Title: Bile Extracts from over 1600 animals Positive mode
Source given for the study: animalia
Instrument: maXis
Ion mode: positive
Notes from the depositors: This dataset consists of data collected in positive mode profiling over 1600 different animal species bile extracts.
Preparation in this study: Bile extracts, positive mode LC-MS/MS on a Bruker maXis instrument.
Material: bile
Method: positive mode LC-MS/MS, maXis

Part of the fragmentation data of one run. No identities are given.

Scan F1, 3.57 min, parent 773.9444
Big peaks (over 25%): 462.2657, 463.2693, 480.2758, 498.2865. Mid-size peaks (5 to 25%): 337.2516, 464.2672, 481.2797, 499.2899, 516.2967. Small peaks (up to 5%): 482.2774.

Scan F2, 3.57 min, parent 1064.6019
Big peaks (over 25%): 462.2667, 463.2696, 480.2762, 498.2865. Mid-size peaks (5 to 25%): 337.2495, 464.2737, 481.2804, 492.2755, 499.2907, 516.3003.

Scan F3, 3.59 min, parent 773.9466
Big peaks (over 25%): 462.2655, 463.2688, 480.2755, 498.2862. Mid-size peaks (5 to 25%): 337.2513, 464.2664, 481.2788, 499.2892, 516.2967. Small peaks (up to 5%): 338.2542.

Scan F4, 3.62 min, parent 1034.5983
Big peaks (over 25%): 462.2656, 463.2686, 480.2754, 498.2859. Mid-size peaks (5 to 25%): 337.2514, 464.2675, 481.2787, 499.2891, 516.2960, 1031.5913.

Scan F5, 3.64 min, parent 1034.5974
Big peaks (over 25%): 462.2655, 463.2687, 480.2758, 498.2863. Mid-size peaks (5 to 25%): 337.2513, 464.2665, 481.2793, 499.2898, 516.2966, 1031.5938.

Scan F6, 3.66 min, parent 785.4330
Big peaks (over 25%): 462.2653, 463.2685, 480.2767. Mid-size peaks (5 to 25%): 337.2513, 464.2663, 481.2798, 484.2340, 498.2881, 538.2721. Small peaks (up to 5%): 338.2528.

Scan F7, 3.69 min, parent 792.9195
Big peaks (over 25%): 462.2647, 463.2690, 480.2753. Mid-size peaks (5 to 25%): 337.2520, 338.2563, 464.2647, 481.2803, 498.2863, 500.2140, 554.2451.

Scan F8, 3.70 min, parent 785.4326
Big peaks (over 25%): 462.2650, 463.2684, 480.2757. Mid-size peaks (5 to 25%): 337.2516, 464.2691, 481.2778, 484.2357, 498.2861. Small peaks (up to 5%): 338.2578, 499.2900.

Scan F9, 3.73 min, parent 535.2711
Big peaks (over 25%): 337.2509, 462.2644, 463.2696, 500.2126. Mid-size peaks (5 to 25%): 319.2407, 338.2544, 464.2677, 481.2400, 501.2134, 518.2242.

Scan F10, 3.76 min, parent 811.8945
Big peaks (over 25%): 462.2684, 463.2638, 480.2751, 500.2135, 518.2218, 554.2491, 740.3559. Mid-size peaks (5 to 25%): 481.2755, 536.2275, 739.8376.

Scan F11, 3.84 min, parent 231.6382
Big peaks (over 25%): 126.0265, 225.1661. Mid-size peaks (5 to 25%): 105.0771, 108.0171, 119.0917, 131.0895, 159.1176, 187.1508, 197.1306, 199.1514.

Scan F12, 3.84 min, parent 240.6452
Big peaks (over 25%): 126.0258. Mid-size peaks (5 to 25%): 108.0177, 145.1060, 159.1225, 197.1340, 199.1480, 201.1667, 211.1480, 213.1657, 237.1663.

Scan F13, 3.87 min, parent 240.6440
Big peaks (over 25%): 126.0267, 145.1032. Mid-size peaks (5 to 25%): 143.0881, 157.1066, 159.1204, 171.1177, 195.1193, 199.1506, 201.1664, 213.1608.

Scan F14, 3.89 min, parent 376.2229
Big peaks (over 25%): 116.0770, 120.0861, 233.1657. Mid-size peaks (5 to 25%): 95.0707, 109.1075, 121.0803, 135.1218, 137.1391, 255.0786, 263.1342.

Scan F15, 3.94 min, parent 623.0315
Big peaks (over 25%): 475.9934, 477.9886, 540.0046, 558.0175, 623.0311. Mid-size peaks (5 to 25%): 331.9543, 393.9699, 413.9767, 455.9868, 541.0095.

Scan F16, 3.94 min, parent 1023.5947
Big peaks (over 25%): 462.2628, 480.2744, 498.2873, 499.2910, 516.2954. Mid-size peaks (5 to 25%): 463.2681, 464.2762, 481.2802, 500.2915, 517.3018.

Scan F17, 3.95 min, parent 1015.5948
Big peaks (over 25%): 462.2660, 463.2699, 464.2807, 480.2769, 498.2878, 499.2893. Mid-size peaks (5 to 25%): 337.2520, 481.2795, 482.2838, 500.2876.

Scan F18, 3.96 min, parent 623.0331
Big peaks (over 25%): 477.9889, 540.0057, 558.0163, 623.0310. Mid-size peaks (5 to 25%): 393.9702, 413.9768, 415.9731, 455.9848, 475.9941, 541.0073.

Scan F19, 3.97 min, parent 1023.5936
Big peaks (over 25%): 462.2661, 480.2758, 498.2872, 499.2895, 516.2972. Mid-size peaks (5 to 25%): 463.2701, 464.2735, 481.2780, 500.2896, 517.3010.

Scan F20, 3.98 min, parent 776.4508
Big peaks (over 25%): 462.2654, 463.2686, 480.2760, 498.2869. Mid-size peaks (5 to 25%): 337.2514, 464.2679, 481.2792, 499.2895, 516.2971. Small peaks (up to 5%): 338.2554.

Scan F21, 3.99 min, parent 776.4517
Big peaks (over 25%): 462.2658, 463.2687, 480.2765, 498.2867. Mid-size peaks (5 to 25%): 337.2519, 464.2670, 481.2798, 499.2903, 516.2980. Small peaks (up to 5%): 482.2780.

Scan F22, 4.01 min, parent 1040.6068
Big peaks (over 25%): 462.2686, 480.2759, 498.2871, 499.2915, 516.2977, 538.2818, 1031.5972, 1032.5952. Mid-size peaks (5 to 25%): 463.2684, 481.2803.

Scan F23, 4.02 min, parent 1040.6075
Big peaks (over 25%): 462.2671, 480.2740, 481.2818, 498.2878, 499.2903, 516.2995, 538.2800, 1031.5974, 1032.6006. Mid-size peaks (5 to 25%): 539.2859.

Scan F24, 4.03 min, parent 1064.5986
Big peaks (over 25%): 462.2645, 463.2725, 480.2766, 498.2877. Mid-size peaks (5 to 25%): 337.2511, 464.2735, 481.2809, 482.2851, 499.2825, 516.2950.

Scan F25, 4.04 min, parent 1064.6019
Big peaks (over 25%): 462.2663, 463.2693, 480.2787, 498.2874. Mid-size peaks (5 to 25%): 337.2491, 464.2722, 481.2812, 499.2888, 516.2990. Small peaks (up to 5%): 500.2854.

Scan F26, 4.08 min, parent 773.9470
Big peaks (over 25%): 462.2657, 463.2692, 480.2760, 498.2871. Mid-size peaks (5 to 25%): 337.2516, 464.2673, 481.2798, 499.2904, 516.2990. Small peaks (up to 5%): 338.2552.

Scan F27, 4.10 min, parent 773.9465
Big peaks (over 25%): 462.2661, 463.2710, 480.2762. Mid-size peaks (5 to 25%): 337.2526, 464.2695, 481.2798, 498.2876, 499.2890, 516.2978. Small peaks (up to 5%): 338.2574.

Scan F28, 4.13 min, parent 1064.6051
Big peaks (over 25%): 462.2668, 463.2688, 464.2792, 465.2834, 480.2767, 498.2874. Mid-size peaks (5 to 25%): 415.3193, 461.2701, 482.2913, 494.2899.

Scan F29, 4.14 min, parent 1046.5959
Big peaks (over 25%): 464.2809, 465.2851. Mid-size peaks (5 to 25%): 462.2660, 463.2717, 466.2809, 480.2742, 482.2906, 483.2943, 498.2886, 500.3013.

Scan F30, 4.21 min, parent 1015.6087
Big peaks (over 25%): 436.3759, 437.3789, 462.2647, 464.2807, 465.2851. Mid-size peaks (5 to 25%): 463.2707, 480.2764, 482.2905, 498.2875, 500.3002.

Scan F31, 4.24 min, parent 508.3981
Big peaks (over 25%): 365.3198, 383.3248, 508.3992. Mid-size peaks (5 to 25%): 135.1230, 147.1224, 149.1310, 213.1646, 253.1949, 255.2085, 366.3275.

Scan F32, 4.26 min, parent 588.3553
Big peaks (over 25%): 365.3187, 490.3874, 508.3966, 509.4008. Mid-size peaks (5 to 25%): 253.1963, 281.2280, 366.3197, 383.3308, 491.3905, 510.4064.

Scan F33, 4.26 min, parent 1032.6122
Big peaks (over 25%): 464.2813, 465.2852, 500.3030. Mid-size peaks (5 to 25%): 466.2851, 482.2935, 483.2960, 501.3074. Small peaks (up to 5%): 339.2667, 484.2914, 502.2976.

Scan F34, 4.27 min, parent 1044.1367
Big peaks (over 25%): 464.2801, 482.2904, 500.3047, 508.3963, 509.4006. Mid-size peaks (5 to 25%): 465.2801, 483.2933, 501.3073, 588.3632, 999.6085.

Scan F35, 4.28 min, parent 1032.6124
Big peaks (over 25%): 464.2821, 465.2857, 482.2921, 500.3035. Mid-size peaks (5 to 25%): 466.2841, 483.2967, 501.3023. Small peaks (up to 5%): 339.2678, 484.2947, 502.3066.

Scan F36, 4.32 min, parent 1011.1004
Big peaks (over 25%): 464.2811, 465.2830, 482.2909, 500.3028, 501.3072, 522.2847. Mid-size peaks (5 to 25%): 462.2665, 480.2770, 483.2953, 498.2874.

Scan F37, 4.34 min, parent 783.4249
Big peaks (over 25%): 464.2804, 465.2852. Mid-size peaks (5 to 25%): 339.2669, 466.2851, 482.2936. Small peaks (up to 5%): 126.0262, 215.1806, 321.2542, 340.2723, 354.1750.

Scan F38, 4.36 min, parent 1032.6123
Big peaks (over 25%): 464.2812, 465.2849, 500.3020. Mid-size peaks (5 to 25%): 466.2838, 482.2913, 483.2953, 501.3061. Small peaks (up to 5%): 339.2667, 502.3009, 952.6536.

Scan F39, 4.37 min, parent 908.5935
Big peaks (over 25%): 464.2805, 465.2860. Mid-size peaks (5 to 25%): 466.2856, 482.2914, 500.3040. Small peaks (up to 5%): 339.2695, 483.2913, 501.3063.

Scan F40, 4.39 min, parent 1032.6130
Big peaks (over 25%): 464.2812, 465.2848, 482.2921, 500.3023. Mid-size peaks (5 to 25%): 466.2820, 483.2948, 501.3052. Small peaks (up to 5%): 339.2683, 502.3032, 952.6577.

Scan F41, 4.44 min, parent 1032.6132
Big peaks (over 25%): 464.2819, 465.2853, 482.2919, 500.3025. Mid-size peaks (5 to 25%): 466.2835, 483.2961, 501.3055. Small peaks (up to 5%): 417.3346, 502.3034, 952.6594.

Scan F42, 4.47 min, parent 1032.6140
Big peaks (over 25%): 464.2815, 465.2848, 482.2920, 500.3024. Mid-size peaks (5 to 25%): 466.2835, 483.2953, 501.3061. Small peaks (up to 5%): 417.3354, 502.3042, 952.6569.

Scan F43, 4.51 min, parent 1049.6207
Big peaks (over 25%): 399.3247, 417.3356, 464.2815, 480.2803, 482.2923, 497.2933, 498.2912, 500.3029, 501.3071. Mid-size peaks (5 to 25%): 462.2654.

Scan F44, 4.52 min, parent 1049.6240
Big peaks (over 25%): 399.3246, 417.3352, 464.2830, 480.2797, 482.2932, 497.2914, 498.2903, 500.3033, 501.3073, 516.3000.

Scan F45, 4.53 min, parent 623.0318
Big peaks (over 25%): 477.9894, 540.0059, 558.0172, 623.0309. Mid-size peaks (5 to 25%): 331.9533, 393.9718, 413.9751, 415.9706, 455.9857, 475.9940.

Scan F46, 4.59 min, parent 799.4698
Big peaks (over 25%): 399.3244, 400.3281, 417.3346, 418.3392, 479.2809, 497.2917. Mid-size peaks (5 to 25%): 464.2804, 480.2843, 498.2931, 533.3132.

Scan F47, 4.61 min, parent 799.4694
Big peaks (over 25%): 399.3254, 400.3276, 417.3344, 418.3370, 479.2800, 497.2937. Mid-size peaks (5 to 25%): 480.2809, 498.2974, 515.3047, 533.3145.

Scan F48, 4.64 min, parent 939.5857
Big peaks (over 25%): 399.3242, 400.3272, 417.3344, 418.3381, 479.2807, 497.2917. Mid-size peaks (5 to 25%): 381.3148, 480.2845, 498.2953, 515.3033.

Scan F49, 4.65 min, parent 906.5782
Big peaks (over 25%): 464.2810, 465.2847. Mid-size peaks (5 to 25%): 466.2819, 482.2916, 500.3032. Small peaks (up to 5%): 339.2676, 483.2962, 501.3063.

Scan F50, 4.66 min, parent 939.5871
Big peaks (over 25%): 399.3242, 400.3274, 417.3347, 418.3386, 479.2811, 497.2913. Mid-size peaks (5 to 25%): 381.3156, 480.2847, 498.2951, 515.3023.

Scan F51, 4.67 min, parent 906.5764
Big peaks (over 25%): 464.2809, 465.2849. Mid-size peaks (5 to 25%): 466.2813, 482.2912, 500.3027. Small peaks (up to 5%): 339.2665, 483.2942, 501.3062.

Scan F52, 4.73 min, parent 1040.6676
Big peaks (over 25%): 417.3362, 454.3329, 462.2651, 464.2784, 465.2845, 472.3422, 482.2927, 490.3469, 500.3045, 508.3595.

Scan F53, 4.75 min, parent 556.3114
Big peaks (over 25%): 457.3286, 475.3387, 476.3405. Mid-size peaks (5 to 25%): 253.1960, 377.2827, 379.2990, 439.3181, 458.3329, 502.2988, 504.3138.

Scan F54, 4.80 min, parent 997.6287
Big peaks (over 25%): 399.3239, 400.3270, 417.3333, 464.2820, 465.2896, 479.2849, 497.2928. Mid-size peaks (5 to 25%): 393.2762, 418.3401, 500.3017.

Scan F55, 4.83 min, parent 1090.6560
Big peaks (over 25%): 504.3123, 505.3156, 522.3241, 540.3339. Mid-size peaks (5 to 25%): 457.3279, 475.3394, 502.2981, 523.3297, 541.3325, 558.3478.

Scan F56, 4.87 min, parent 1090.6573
Big peaks (over 25%): 504.3125, 505.3143, 522.3232, 523.3292, 540.3350. Mid-size peaks (5 to 25%): 502.2999, 506.3135, 520.3057, 541.3374, 558.3427.

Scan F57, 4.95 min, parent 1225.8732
Big peaks (over 25%): 355.2619, 373.2722, 374.2755, 817.5824. Mid-size peaks (5 to 25%): 356.2654, 391.2828, 799.5724, 800.5744, 818.5846, 819.5875.

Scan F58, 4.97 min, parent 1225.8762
Big peaks (over 25%): 355.2625, 373.2724, 374.2755. Mid-size peaks (5 to 25%): 356.2655, 391.2833, 799.5726, 817.5845, 818.5889. Small peaks (up to 5%): 375.2787, 819.5889.

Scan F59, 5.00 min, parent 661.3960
Big peaks (over 25%): 355.2630. Mid-size peaks (5 to 25%): 245.1544, 356.2628, 373.2735. Small peaks (up to 5%): 159.1242, 213.1674, 227.1463, 337.2440, 357.2650, 374.2799.

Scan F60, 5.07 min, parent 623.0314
Big peaks (over 25%): 475.9912, 477.9882, 540.0059, 558.0162, 623.0317. Mid-size peaks (5 to 25%): 393.9694, 413.9743, 415.9686, 455.9900, 541.0106.

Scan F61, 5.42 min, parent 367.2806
Big peaks (over 25%): 367.2795. Mid-size peaks (5 to 25%): 131.0879, 145.1012, 147.1195, 365.3239. Small peaks (up to 5%): 107.0933, 121.1049, 133.1104, 199.1522, 349.2763.

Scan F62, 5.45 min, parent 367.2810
Big peaks (over 25%): 367.2806. Mid-size peaks (5 to 25%): 105.0741, 133.1072, 151.1130, 173.1346, 177.1291, 213.1676, 281.2130, 365.2502, 365.3288.

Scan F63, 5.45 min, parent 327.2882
Big peaks (over 25%): 109.1072, 120.0879, 152.0678, 153.0727, 185.0708, 233.0364, 251.0461, 280.1415. Mid-size peaks (5 to 25%): 213.0674, 215.0300.

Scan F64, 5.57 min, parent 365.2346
Big peaks (over 25%): 107.0960, 129.0765, 143.0902, 159.1221, 161.1339, 170.1038, 185.1306, 213.1672, 215.1821, 363.1972.

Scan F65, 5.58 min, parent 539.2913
Big peaks (over 25%): 148.0079, 184.0789, 263.1294, 413.2697, 441.3332, 459.3302. Mid-size peaks (5 to 25%): 215.1782, 395.2485, 484.2523, 502.2636.

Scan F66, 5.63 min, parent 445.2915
Big peaks (over 25%): 445.2890. Mid-size peaks (5 to 25%): 162.0221. Small peaks (up to 5%): 119.0780, 145.1004, 149.1038, 161.1326, 171.1174, 173.1363, 281.2315, 443.2327.

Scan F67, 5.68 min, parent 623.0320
Big peaks (over 25%): 393.9688, 475.9958, 477.9905, 540.0049, 558.0141, 623.0316. Mid-size peaks (5 to 25%): 413.9774, 415.9662, 455.9832, 541.0104.

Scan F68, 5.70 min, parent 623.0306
Big peaks (over 25%): 323.2204, 477.9901, 540.0044, 558.0154, 623.0318. Mid-size peaks (5 to 25%): 393.9729, 413.9767, 415.9726, 455.9831, 475.9910.

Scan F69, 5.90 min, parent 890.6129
Big peaks (over 25%): 104.1134, 459.2493, 518.3201, 519.3234. Mid-size peaks (5 to 25%): 184.0787, 460.2431, 496.3100, 496.3421, 497.3396, 520.3281.

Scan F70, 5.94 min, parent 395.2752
Big peaks (over 25%): 395.2716. Mid-size peaks (5 to 25%): 133.1062, 145.1032, 171.0975, 185.1320, 197.1346, 223.1516, 264.1050, 379.2917, 393.2563.

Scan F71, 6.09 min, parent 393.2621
Big peaks (over 25%): 393.2589. Mid-size peaks (5 to 25%): 119.0906, 150.0318, 158.1030, 159.1147, 171.0799, 171.1198, 297.1697, 355.2168, 391.2162.

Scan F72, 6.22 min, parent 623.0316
Big peaks (over 25%): 477.9894, 540.0052, 558.0176, 623.0344. Mid-size peaks (5 to 25%): 393.9749, 413.9826, 415.9706, 455.9879, 475.9903, 541.0111.

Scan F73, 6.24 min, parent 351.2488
Big peaks (over 25%): 351.2482. Mid-size peaks (5 to 25%): 133.1033, 147.0852, 171.1116, 191.0598, 275.1953, 277.1591, 304.2308, 349.2061, 349.2492.

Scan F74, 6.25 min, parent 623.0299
Big peaks (over 25%): 393.9686, 475.9897, 477.9918, 540.0065, 558.0172, 623.0306. Mid-size peaks (5 to 25%): 321.2411, 413.9807, 415.9709, 455.9857.

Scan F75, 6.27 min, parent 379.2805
Big peaks (over 25%): 379.2798. Small peaks (up to 5%): 121.1017, 141.0783, 161.1324, 187.1492, 189.1280, 197.1176, 268.1316, 333.2786, 337.2130.

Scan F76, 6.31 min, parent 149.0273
Big peaks (over 25%): 121.0337, 149.0276. Mid-size peaks (5 to 25%): 111.0505, 122.0434, 123.0394. Small peaks (up to 5%): 109.0336, 112.0436.

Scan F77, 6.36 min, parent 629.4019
Big peaks (over 25%): 351.2502. Mid-size peaks (5 to 25%): 301.1385, 352.2545, 353.2631. Small peaks (up to 5%): 149.0263, 302.1443, 349.2410, 349.2735, 350.0575, 354.2591.

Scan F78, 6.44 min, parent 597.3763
Big peaks (over 25%): 301.1414, 319.2232, 595.3784. Mid-size peaks (5 to 25%): 301.0889, 302.1449, 317.2054, 320.2278. Small peaks (up to 5%): 149.0274, 318.2099, 321.2312.

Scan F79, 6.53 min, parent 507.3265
Big peaks (over 25%): 184.0758, 507.3241. Mid-size peaks (5 to 25%): 104.1125, 109.1081. Small peaks (up to 5%): 148.0086, 149.0263, 171.1124, 191.1482, 211.0873, 505.3225.

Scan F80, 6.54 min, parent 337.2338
Big peaks (over 25%): 337.2350. Mid-size peaks (5 to 25%): 109.0978, 119.0945, 121.1043, 141.0981, 147.1243, 161.1408, 184.0672, 264.2810, 305.1987.

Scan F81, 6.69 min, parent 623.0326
Big peaks (over 25%): 477.9881, 540.0063, 558.0162, 623.0301. Mid-size peaks (5 to 25%): 283.0195, 341.3065, 393.9720, 415.9742, 455.9870, 475.9948.

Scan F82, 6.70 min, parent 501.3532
Big peaks (over 25%): 501.3526. Mid-size peaks (5 to 25%): 126.0273, 208.0634, 215.1816, 321.2534, 464.2781. Small peaks (up to 5%): 147.1191, 211.1382, 229.1607, 465.2918.

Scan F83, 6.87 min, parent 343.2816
Big peaks (over 25%): 327.0772. Mid-size peaks (5 to 25%): 153.0780, 184.0705, 233.0378, 251.0488, 264.2753, 273.1739, 328.0786, 341.1823, 341.2440.

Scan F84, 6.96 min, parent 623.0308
Big peaks (over 25%): 393.9696, 455.9841, 475.9908, 477.9912, 540.0067, 558.0125, 623.0320. Mid-size peaks (5 to 25%): 289.9439, 413.9758, 415.9746.

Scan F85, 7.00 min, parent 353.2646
Big peaks (over 25%): 184.0763, 264.2680. Mid-size peaks (5 to 25%): 109.1008, 125.0049, 149.1378, 161.1310, 172.1213, 185.0842, 265.2593, 313.2028.

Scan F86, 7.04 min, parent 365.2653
Big peaks (over 25%): 365.2662. Mid-size peaks (5 to 25%): 121.1056, 133.1047, 135.1226, 157.0925, 171.1241, 193.1283, 251.0405, 263.2036, 323.2115.

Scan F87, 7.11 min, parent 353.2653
Big peaks (over 25%): 184.0762, 264.2704. Mid-size peaks (5 to 25%): 125.0053, 137.0622, 175.1481, 185.0819, 221.1118, 256.2609, 259.2396, 353.2604.

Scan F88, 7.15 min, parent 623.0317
Big peaks (over 25%): 477.9883, 540.0069, 558.0165, 623.0333. Mid-size peaks (5 to 25%): 393.9730, 413.9786, 415.9738, 455.9837, 475.9949, 541.0090.

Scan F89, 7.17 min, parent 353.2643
Big peaks (over 25%): 184.0749, 264.2661. Mid-size peaks (5 to 25%): 109.1076, 116.0678, 119.0616, 179.0753, 184.0450, 185.0815, 256.2611, 265.2784.

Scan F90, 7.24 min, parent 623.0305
Big peaks (over 25%): 477.9906, 540.0059, 558.0164, 623.0322. Mid-size peaks (5 to 25%): 393.9675, 413.9731, 415.9728, 455.9886, 475.9961, 541.0054.

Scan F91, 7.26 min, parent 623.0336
Big peaks (over 25%): 455.9917, 475.9924, 477.9878, 540.0045, 558.0173, 623.0314. Mid-size peaks (5 to 25%): 393.9689, 413.9791, 415.9749, 541.0063.

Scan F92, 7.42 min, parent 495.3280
Big peaks (over 25%): 184.0785, 495.3283. Mid-size peaks (5 to 25%): 107.0574, 133.1063, 183.0666, 184.0535, 227.1310, 296.1859, 337.2496, 493.3463.

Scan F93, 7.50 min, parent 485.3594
Big peaks (over 25%): 485.3595. Mid-size peaks (5 to 25%): 97.1102, 158.0691, 181.1259, 213.1151, 231.1235, 277.2198, 281.1552, 313.2793, 483.3474.

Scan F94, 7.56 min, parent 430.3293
Big peaks (over 25%): 120.0853, 166.0872. Mid-size peaks (5 to 25%): 121.0913, 131.0529. Small peaks (up to 5%): 103.0548, 109.1058, 135.1232, 149.1310, 165.1015, 167.0920.

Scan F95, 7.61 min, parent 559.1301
Big peaks (over 25%): 559.1306. Mid-size peaks (5 to 25%): 223.0665, 225.0507, 287.0089, 301.0566. Small peaks (up to 5%): 227.0488, 281.1388, 299.0647, 300.0661, 357.0651.

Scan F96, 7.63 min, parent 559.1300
Big peaks (over 25%): 559.1280. Mid-size peaks (5 to 25%): 225.0469, 226.0408, 287.0105, 301.0619. Small peaks (up to 5%): 223.0646, 224.0699, 227.0424, 286.0131, 299.0687.

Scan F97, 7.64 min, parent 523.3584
Big peaks (over 25%): 211.0950, 313.2718, 523.3582. Mid-size peaks (5 to 25%): 140.0758, 148.0059, 184.0770, 212.0995, 267.1220, 521.3093, 521.3534.

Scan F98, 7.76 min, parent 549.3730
Big peaks (over 25%): 549.3734. Mid-size peaks (5 to 25%): 547.3572. Small peaks (up to 5%): 141.0416, 179.0724, 188.0270, 245.1560, 280.1459, 314.2683, 317.2318, 341.1761.

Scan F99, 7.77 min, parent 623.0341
Big peaks (over 25%): 475.9841, 477.9892, 540.0054, 558.0179, 623.0342. Mid-size peaks (5 to 25%): 331.9475, 393.9744, 413.9700, 455.9820, 541.0031.

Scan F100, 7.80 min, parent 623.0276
Big peaks (over 25%): 393.9699, 477.9862, 540.0063, 558.0170, 623.0279. Mid-size peaks (5 to 25%): 331.9548, 413.9740, 415.9729, 455.9890, 475.9981.
